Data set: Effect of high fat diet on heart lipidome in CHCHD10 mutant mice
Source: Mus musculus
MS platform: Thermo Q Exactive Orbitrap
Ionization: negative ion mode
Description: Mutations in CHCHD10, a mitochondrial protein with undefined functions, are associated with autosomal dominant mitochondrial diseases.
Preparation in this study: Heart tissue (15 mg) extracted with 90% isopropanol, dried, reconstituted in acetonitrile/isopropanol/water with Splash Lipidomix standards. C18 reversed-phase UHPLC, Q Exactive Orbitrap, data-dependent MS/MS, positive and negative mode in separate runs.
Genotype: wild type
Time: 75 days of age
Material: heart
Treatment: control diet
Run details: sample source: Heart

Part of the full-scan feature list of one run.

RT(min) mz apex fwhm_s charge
22.34 1569.9782 1.7e5 9 1
22.34 1441.9148 1.6e5 7 1
22.34 1541.9482 1.3e5 6 1
22.34 1526.8944 4.3e4 6 -
22.36 1443.9333 5.4e5 9 -
22.36 1491.9299 3.1e5 7 1
22.36 1530.9247 1.3e5 6 1
22.36 1552.9074 9.3e4 5 1
22.36 1483.9018 5.5e4 5 1
22.36 1559.9200 5.4e4 5 -
22.36 654.6045 4.9e4 16 1
22.38 377.2731 7.6e4 77 -
22.38 687.5718 5.0e4 5 -
22.40 828.6493 5.9e5 8 1
22.40 379.2690 4.2e5 327 1
22.40 670.5854 3.8e5 13 1
22.40 726.5598 1.1e5 11 -
22.40 1407.9313 1.0e5 9 1
22.40 1585.9344 9.2e4 8 1
22.40 727.5634 8.8e4 8 -
22.40 789.7707 6.6e4 18 1
22.40 738.6630 6.5e4 13 1
22.41 695.6384 2.6e5 7 1
22.41 985.7478 2.4e5 8 1
22.41 1012.7693 2.4e5 14 1
22.41 1580.9308 1.3e5 9 1
22.41 793.6563 6.8e4 8 1
22.41 1594.8832 6.6e4 6 1
22.41 1579.9124 5.9e4 8 -
22.41 297.2434 5.5e4 21 -
22.43 1496.2193 1.6e5 8 -
22.43 374.2452 1.6e5 9 -
22.43 373.9945 1.4e5 9 2
22.43 236.1052 1.2e5 29 -
22.43 723.6267 7.0e4 7 -
22.43 610.5610 6.8e4 12 -
22.43 685.6087 6.6e4 6 -
22.43 803.7876 4.4e4 8 -
22.45 747.4792 4.9e5 8 2
22.45 706.6356 3.7e5 12 1
22.45 669.6231 2.4e5 9 1
22.45 1533.9213 1.6e5 9 1
22.45 407.2816 8.1e4 18 -
22.45 1151.8124 7.3e4 7 1
22.45 1145.7987 7.1e4 6 2
22.45 696.9925 6.9e4 26 -
22.45 474.2860 6.4e4 13 -
22.45 722.4711 5.5e4 8 2
22.45 455.0136 4.3e4 21 -
22.47 1433.9496 4.8e5 8 1
22.47 712.6466 4.4e5 9 1
22.47 581.5259 1.4e5 29 -
22.47 729.6364 7.9e4 11 -
22.47 1029.7747 5.6e4 8 -
22.47 482.3354 4.4e4 9 -
22.47 1495.4797 4.3e4 6 -
22.47 505.3326 4.3e4 12 -
22.49 1369.9181 3.3e5 7 1
22.49 1011.7638 2.8e5 14 -
22.49 634.6124 2.0e5 8 1
22.49 1037.7798 1.9e5 8 1
22.49 759.7595 1.7e5 16 1
22.49 671.5947 1.6e5 6 -
22.49 763.6034 1.5e5 7 1
22.49 672.5895 1.1e5 12 -
22.49 748.6071 6.5e4 5 -
22.51 293.1762 4.5e5 241 -
22.51 453.2871 1.3e5 14 -
22.51 221.1545 1.1e5 16 -
22.51 879.4577 8.8e4 7 1
22.53 1444.9361 6.3e5 6 -
22.53 1483.9597 2.1e5 5 -
22.53 1056.8018 8.7e4 6 -
22.53 355.4912 6.0e4 8 -
22.55 473.2822 1.9e5 40 -
22.55 664.6244 1.7e5 6 -
22.55 760.4869 1.0e5 8 -
22.55 875.8442 8.0e4 3 -
22.57 779.5984 2.7e5 8 -
22.57 1546.8787 1.3e5 7 -
22.59 710.4713 3.3e5 9 2
22.59 665.6204 3.2e5 9 -
22.59 780.6022 2.3e5 7 -
22.59 481.3322 1.4e5 16 -
22.59 850.4737 1.3e5 9 -
22.61 1448.2070 6.0e5 10 2
22.61 1453.9874 5.4e5 9 -
22.61 1448.2586 3.9e5 6 -
22.61 1447.5565 2.9e5 8 -
22.61 1450.2175 2.9e5 23 -
22.61 735.9801 2.2e5 9 -
22.61 362.1191 1.8e5 9 -
22.61 1350.8432 1.7e5 6 -
22.61 1432.9386 1.6e5 12 -
22.61 1418.9210 1.5e5 10 -
22.61 361.8724 1.5e5 6 2
22.61 1487.9203 1.4e5 13 -
22.61 1531.9227 1.2e5 9 -
22.61 1459.9628 1.2e5 15 -
22.63 1475.4222 1.6e5 10 -
22.63 1547.8963 7.9e4 9 -
22.65 1447.5064 2.4e5 8 -
22.65 849.4688 1.8e5 13 -
22.65 1485.9086 1.4e5 8 -
22.67 748.4854 4.5e5 8 2
22.67 1118.1959 2.1e5 6 2
22.67 1476.1762 1.8e5 8 -
22.68 1409.9564 2.3e5 10 1
22.68 682.6348 2.0e5 8 -
22.68 1550.0012 2.0e5 23 -
22.68 1266.9867 1.2e5 125 -
22.68 368.7484 1.1e5 9 -
22.68 859.6912 8.4e4 12 -
22.70 368.4977 1.3e5 9 -
22.70 720.6512 1.2e5 10 -
22.70 831.8171 1.1e5 8 -
22.70 695.4662 8.1e4 13 -
22.72 684.6064 3.7e5 6 1
22.72 648.6263 2.7e5 8 1
22.72 1438.9749 2.4e5 8 -
22.72 698.6125 2.0e5 6 1
22.72 459.3264 8.2e4 12 -
22.74 1551.0108 1.9e5 8 1
22.74 761.9962 6.3e4 7 -
22.76 1461.9789 4.7e5 10 1
22.76 652.6250 3.4e5 8 1
22.76 1013.7789 2.3e5 8 1
22.76 678.6402 1.9e5 9 1
22.76 1371.9322 1.4e5 8 -
22.76 857.4737 1.4e5 7 1
22.76 689.0056 1.2e5 106 -
22.76 635.8819 7.5e4 7 -
22.76 250.1442 4.7e4 6 -
22.76 367.2634 4.6e4 13 -
22.78 694.9951 5.0e5 318 1
22.82 1449.8281 6.6e5 10 1
22.82 725.4899 5.0e5 9 -
22.82 1449.7352 2.9e5 12 -
22.82 362.7488 2.6e5 12 -
22.82 1451.4386 1.1e5 14 1
22.82 1451.7422 1.0e5 9 2
22.82 362.6226 8.1e4 9 -
22.82 1448.5703 7.3e4 13 1
22.82 1549.9028 6.9e4 13 -
22.84 1455.9702 5.8e5 9 1
22.84 1449.6830 1.5e5 10 -
22.84 1488.9309 1.2e5 10 -
22.84 711.4784 9.9e4 8 2
22.84 1477.4396 5.9e4 7 -
22.86 779.5814 7.7e4 3 -
22.86 851.4825 6.7e4 8 -
22.86 750.4990 6.3e4 14 -
22.88 737.9961 2.8e5 9 2
22.88 1481.9797 2.7e5 13 1
22.88 917.8914 9.0e4 8 1
22.88 740.6771 8.5e4 8 1
22.90 697.6547 2.0e5 7 -
22.90 834.4765 1.4e5 18 -
22.90 242.1765 5.5e4 208 -
22.90 821.5644 5.1e4 16 -
22.92 708.6512 5.3e5 8 1
22.92 1431.9727 2.8e5 12 1
22.92 801.8071 2.1e5 9 1
22.92 690.0057 2.1e5 313 -
22.92 1553.0293 6.9e4 9 -
22.92 474.2853 6.7e4 24 -
22.92 582.5292 6.6e4 20 -
22.92 369.0010 6.5e4 9 -
22.92 369.2524 6.4e4 7 -
22.92 610.5607 6.1e4 9 -
22.92 309.1711 5.8e4 235 -
22.92 1533.9371 5.1e4 6 -
22.92 901.8953 4.9e4 20 -
22.92 1520.9621 4.8e4 8 -
22.92 725.6411 4.8e4 7 -
22.94 1411.9624 1.8e5 11 1
22.94 666.6398 8.0e4 7 1
22.94 1065.9952 5.8e4 98 -
22.94 707.0492 5.2e4 6 -
22.94 1543.9656 4.9e4 6 -
22.94 482.3351 4.7e4 14 -
22.94 859.4889 4.5e4 10 -
22.96 236.1057 1.2e5 236 -
22.96 696.9918 7.2e4 76 -
22.96 1488.0063 5.4e4 7 -
22.96 775.5544 5.1e4 12 1
22.98 1491.0158 6.1e4 12 -
23.00 1407.9717 5.0e5 11 1
23.00 1373.9499 1.3e5 12 1
23.00 873.8642 6.3e4 9 1
23.00 297.2436 6.0e4 42 -
23.00 1450.5260 4.6e4 13 -
23.01 1198.8776 5.0e5 9 1
23.01 1452.1396 2.0e5 22 1
23.01 363.0010 1.1e5 22 2
23.01 1453.4526 4.9e4 8 -
23.03 1224.8933 2.9e5 8 1
23.03 1451.8425 1.4e5 9 1
23.03 363.2532 8.2e4 11 -
23.03 1452.7538 7.2e4 9 2
23.03 1121.2188 6.9e4 7 2
23.03 632.9381 6.2e4 43 -
23.03 1551.9135 4.8e4 13 -
23.03 712.4860 4.6e4 14 2
23.05 1433.9864 3.0e5 19 1
23.05 725.9958 2.7e5 8 1
23.05 453.2872 1.2e5 55 -
23.05 739.0036 1.1e5 7 2
23.05 726.4976 9.5e4 9 2
23.05 380.2724 9.1e4 270 -
23.05 1478.8171 8.2e4 7 -
23.05 377.2734 7.2e4 166 -
23.05 1479.2055 7.2e4 9 -
23.05 1479.1684 5.6e4 7 -
23.05 784.7039 5.2e4 7 -
23.07 793.6147 7.1e4 6 -
23.07 1166.9934 6.6e4 71 -
23.07 591.6085 5.0e4 14 1
23.09 794.6219 4.3e5 13 1
23.09 1529.0242 3.4e5 20 1
23.09 1242.9044 2.1e5 9 1
23.09 1489.9403 5.5e4 15 1
23.09 451.2926 4.7e4 236 -
23.11 1459.9971 4.8e5 19 1
23.11 1440.9990 2.1e5 12 -
23.11 1413.9836 1.0e5 13 1
23.11 1554.0394 5.5e4 18 1
23.13 1467.0190 3.4e5 9 1
23.13 722.6670 1.3e5 8 1
23.13 680.6565 1.1e5 8 1
23.13 1510.0131 6.3e4 9 1
23.15 1100.8268 3.3e5 9 1
23.15 1409.9836 2.8e5 20 1
23.15 1492.0290 7.4e4 13 1
23.17 843.8543 1.4e5 11 1
23.19 691.0020 6.4e5 316 -
23.19 1375.9634 1.1e5 12 1
23.19 497.1679 4.8e4 79 -
23.21 1436.0021 3.8e5 14 1
23.21 946.7885 4.5e4 7 1
23.23 1486.0115 4.2e5 21 1
23.23 1076.8267 1.2e5 12 1
23.23 915.9126 4.8e4 10 1
23.25 1506.0366 5.9e5 22 1
23.25 768.7097 9.3e4 10 1
23.25 724.6830 6.2e4 10 1
23.27 1226.9100 3.2e5 10 1
23.27 1532.0521 7.3e4 25 1
23.29 1488.0257 2.0e5 18 1
23.29 1442.0104 1.1e5 24 1
23.29 1512.0309 7.5e4 12 1
23.29 1415.9955 6.2e4 23 1
23.29 1081.8219 5.7e4 8 1
23.29 831.6616 5.0e4 28 -
23.31 1463.0199 1.3e5 21 -
23.31 878.5931 1.1e5 53 -
23.31 1052.8277 8.3e4 12 1
23.31 1469.0273 7.5e4 20 1
23.31 830.5931 7.3e4 37 1
23.31 850.5594 7.2e4 14 1
23.31 880.6061 5.9e4 19 -
23.31 855.5962 5.6e4 41 1
23.31 802.5611 5.2e4 13 -
23.31 826.5620 4.7e4 48 1
23.31 846.7565 4.6e4 14 1
23.31 772.5285 4.5e4 20 1
23.33 1103.8463 5.0e4 11 -
23.33 327.1807 4.5e4 255 -
23.35 297.1534 2.7e5 267 -
23.35 1438.0159 2.0e5 18 1
23.35 634.8821 1.8e5 61 1
23.35 881.4779 6.6e4 8 1
23.35 600.8971 4.6e4 61 -
23.35 313.1652 4.4e4 258 -
23.37 601.8961 5.5e4 60 -
23.39 1494.0427 8.3e4 12 1
23.41 1490.0385 5.6e4 23 -
23.43 1483.0425 3.9e5 24 1
23.43 231.9319 2.6e5 115 -
23.43 885.9022 8.8e4 11 1
23.43 632.8869 8.5e4 50 -
23.43 1534.0706 6.4e4 14 1
23.43 1536.9670 5.2e4 39 -
23.43 1533.9453 5.1e4 37 1
23.43 1441.0372 4.9e4 10 -
23.45 1457.0270 6.3e5 25 1
23.45 1508.0552 3.0e5 23 1
23.45 1128.8597 1.3e5 10 1
23.45 633.8862 8.6e4 60 -
23.45 633.6563 6.1e4 13 1
23.45 603.8930 5.5e4 54 -
23.45 1514.0484 5.0e4 19 1
23.45 1418.0122 4.9e4 11 1
23.47 265.1484 1.2e5 262 -
23.47 948.8031 5.7e4 8 1
23.51 602.8923 9.4e4 65 -
23.51 1496.0557 4.5e4 18 1
23.53 796.7413 7.6e4 10 1
23.53 1054.8433 5.4e4 12 1
23.55 752.7149 5.9e4 8 1
23.55 1535.9591 5.2e4 41 -
23.55 849.7761 5.0e4 13 -
23.55 1532.9425 4.7e4 44 -
23.59 326.1882 1.6e5 273 -
23.59 862.6859 1.5e5 12 1
23.59 874.7887 7.3e4 11 1
23.61 340.2037 1.3e5 274 -
23.61 848.7729 8.8e4 14 -
23.61 927.9499 6.5e4 13 1
23.63 1459.0523 1.1e5 13 1
23.63 1510.0717 1.0e5 24 1
23.65 1536.0847 4.8e4 18 1
23.67 312.1726 1.5e5 274 -
23.69 339.2003 5.8e5 266 -
23.73 298.1569 5.1e4 249 -
23.73 675.7038 4.7e4 14 1
23.75 976.8358 7.1e4 8 1
23.83 794.6237 5.5e4 23 -
23.85 1418.1058 6.7e4 14 1
23.85 969.9966 6.1e4 11 1
23.85 780.7470 4.3e4 10 1
23.87 902.8204 9.8e4 11 1
23.89 876.8046 8.2e4 12 1
24.15 1486.1671 1.4e5 13 1
24.15 1466.9742 1.1e5 275 -
24.15 904.8362 9.3e4 12 1
24.15 930.8520 8.7e4 12 1
24.25 734.0491 6.3e4 119 -
24.27 737.0435 4.9e4 75 -
24.43 932.8674 7.1e4 14 1
24.47 255.8227 6.0e4 121 -
24.49 735.0452 1.3e5 234 1
24.53 733.0505 5.7e4 67 -
24.67 219.8458 4.4e4 129 -
24.83 257.8197 6.8e4 129 -
25.09 766.5411 4.8e5 5 1
25.09 878.5938 3.8e5 5 1
25.09 854.5938 3.1e5 5 1
25.09 885.5519 3.0e5 5 1
25.09 746.5152 2.9e5 5 1
25.09 826.5628 2.5e5 5 1
25.09 774.5460 2.5e5 5 1
25.09 804.5788 2.4e5 5 1
25.09 762.5097 2.0e5 5 1
25.09 830.5939 1.6e5 5 1
25.09 832.6089 1.6e5 5 1
25.09 834.5308 1.5e5 5 1
25.09 788.5242 1.4e5 5 1
25.09 764.5248 1.3e5 5 1
25.09 867.5531 1.1e5 7 1
25.09 802.5620 1.1e5 5 1
25.09 772.5308 1.1e5 5 1
25.09 742.5413 9.5e4 5 1
25.09 609.5590 6.9e4 5 -
25.09 581.5281 6.9e4 8 1
25.09 750.5467 6.2e4 5 -
25.09 858.5285 6.0e4 5 1
25.09 831.6611 5.9e4 6 -
25.09 778.5640 5.7e4 8 -
25.09 895.5862 5.5e4 5 -
25.09 871.5850 5.1e4 5 -
25.17 382.1314 4.8e4 165 -
25.19 424.1786 9.2e4 166 -
25.34 396.1469 1.3e5 168 -
25.36 297.8696 4.8e4 167 -
25.38 410.1627 1.2e5 165 -
25.40 494.1068 2.4e5 162 1
25.40 299.8667 5.2e4 138 -
25.44 271.0553 1.0e5 212 -
25.54 1190.0649 5.8e4 9 1
25.58 492.1102 1.8e5 162 -
25.68 493.1127 4.8e4 147 -
25.84 496.1033 1.1e5 147 -
25.86 1258.1278 1.6e5 7 1
26.13 269.0439 4.8e4 228 -
26.66 407.1882 6.2e4 163 -
26.83 379.1569 9.2e4 169 1
26.97 393.1727 8.7e4 151 -
27.10 361.1640 4.8e4 199 -
27.18 790.5414 3.2e5 5 1
27.18 878.5946 2.3e5 5 1
27.18 766.5414 2.1e5 5 1
27.18 746.5157 1.6e5 5 1
27.18 854.5941 1.3e5 5 1
27.18 804.5789 9.8e4 5 -
27.18 774.5464 8.7e4 5 1
27.18 772.5307 7.6e4 8 -
27.18 830.5943 7.6e4 6 1
27.18 832.6094 6.2e4 6 -
27.18 762.5097 5.9e4 5 -
27.27 316.9100 5.0e4 11 -
27.31 231.9321 2.0e5 14 -
27.33 299.9198 5.5e4 17 -
27.33 384.8979 4.3e4 12 -
27.35 790.5418 1.4e5 6 -
27.35 254.0652 1.0e5 202 -
27.35 854.5944 7.4e4 6 -
27.35 746.5160 6.8e4 6 -
27.35 387.1155 5.2e4 15 -
27.35 322.0527 4.4e4 109 -
